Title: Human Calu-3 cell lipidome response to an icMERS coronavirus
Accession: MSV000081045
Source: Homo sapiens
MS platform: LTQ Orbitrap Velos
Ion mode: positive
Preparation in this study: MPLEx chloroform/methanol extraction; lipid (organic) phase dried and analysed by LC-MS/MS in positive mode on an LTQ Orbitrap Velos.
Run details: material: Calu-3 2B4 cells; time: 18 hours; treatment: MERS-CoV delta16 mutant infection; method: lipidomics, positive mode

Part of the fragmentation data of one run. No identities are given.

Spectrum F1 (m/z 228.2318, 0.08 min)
88.1071:7 94.8812:6 118.8755:5 121.0847:5 137.0529:5 143.9915:6 180.7926:5 191.1605:4 192.1008:6 193.2238:11 210.1209:10 211.0996:13 222.2436:5 228.2353:100

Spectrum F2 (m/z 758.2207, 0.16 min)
147.0656:15 149.0449:61 221.0847:49 225.0430:30 239.0948:17 281.0513:100 285.0088:16 299.0616:75 341.0181:70 344.9769:18 355.0698:51 359.0289:54 415.0370:59 429.0919:16

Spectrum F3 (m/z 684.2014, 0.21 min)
149.0450:26 207.0322:12 221.0844:50 225.0432:23 239.0950:15 267.0007:11 281.0505:16 285.0103:14 299.0609:13 341.0176:100 355.0703:63 359.0285:77 400.9841:13 429.0883:39

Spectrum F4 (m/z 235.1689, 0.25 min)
94.9637:11 120.8605:13 135.0943:13 137.0494:9 157.0245:17 161.0858:14 165.1989:8 177.2250:11 179.0444:100 189.2261:25 192.8853:17 193.8685:11 207.9378:10 217.2045:51

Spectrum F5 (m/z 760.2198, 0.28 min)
281.0276:77 281.9889:42 282.9568:54 300.9919:20 341.0128:15 343.0005:23 355.0721:14 429.1217:45 430.1127:19 431.1124:51 503.0665:37 504.2090:56 505.0959:100 743.1365:17

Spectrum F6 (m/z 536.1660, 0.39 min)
147.0656:13 149.0448:48 167.0569:8 221.0847:16 223.0641:10 281.0512:100 299.0618:59 326.9658:10 341.0202:17 344.9785:12 356.6549:7 359.0296:10 399.2111:6 415.0377:49

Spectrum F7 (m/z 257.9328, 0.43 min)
88.8830:33 110.8865:40 144.9642:51 149.1647:18 172.2023:75 183.9614:51 198.1195:25 200.9949:25 216.0669:68 218.0311:47 222.1676:60 232.0014:18 239.1379:68 241.2934:100

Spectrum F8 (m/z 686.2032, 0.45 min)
281.0493:4 341.0789:8 342.0023:9 343.1775:6 355.1654:17 356.0132:7 357.0804:20 429.0964:51 430.0998:35 431.1164:100 446.9775:7 619.9556:5 653.1141:6 669.1087:10

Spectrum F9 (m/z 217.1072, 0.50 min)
80.9862:8 87.0526:6 111.0371:23 129.0876:9 130.1671:23 147.1214:22 154.9977:93 156.1606:12 157.1236:22 173.0575:100 175.1004:11 189.1043:14 199.0826:65 200.0579:21

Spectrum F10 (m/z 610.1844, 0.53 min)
120.0707:6 149.0448:12 191.0669:6 221.0850:39 239.0958:11 266.9987:16 281.0507:23 285.0081:19 299.0626:17 355.0703:100 400.9870:13 415.0380:10 518.2200:6 607.9538:5

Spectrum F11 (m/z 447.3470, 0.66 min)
85.0905:11 99.0966:25 140.9539:66 289.0717:100 302.9635:9 307.0890:29 337.3343:9 364.9066:10 389.1027:12 403.0438:10 428.9908:33 430.1560:16 431.1136:98 438.8865:11

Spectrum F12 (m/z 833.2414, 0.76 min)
266.2023:10 267.0016:9 268.9586:10 281.0890:31 282.0933:16 355.1372:100 356.1611:68 429.1141:12 503.1691:16 504.1588:15 647.8977:9 735.0587:9 746.6823:26 816.2729:18
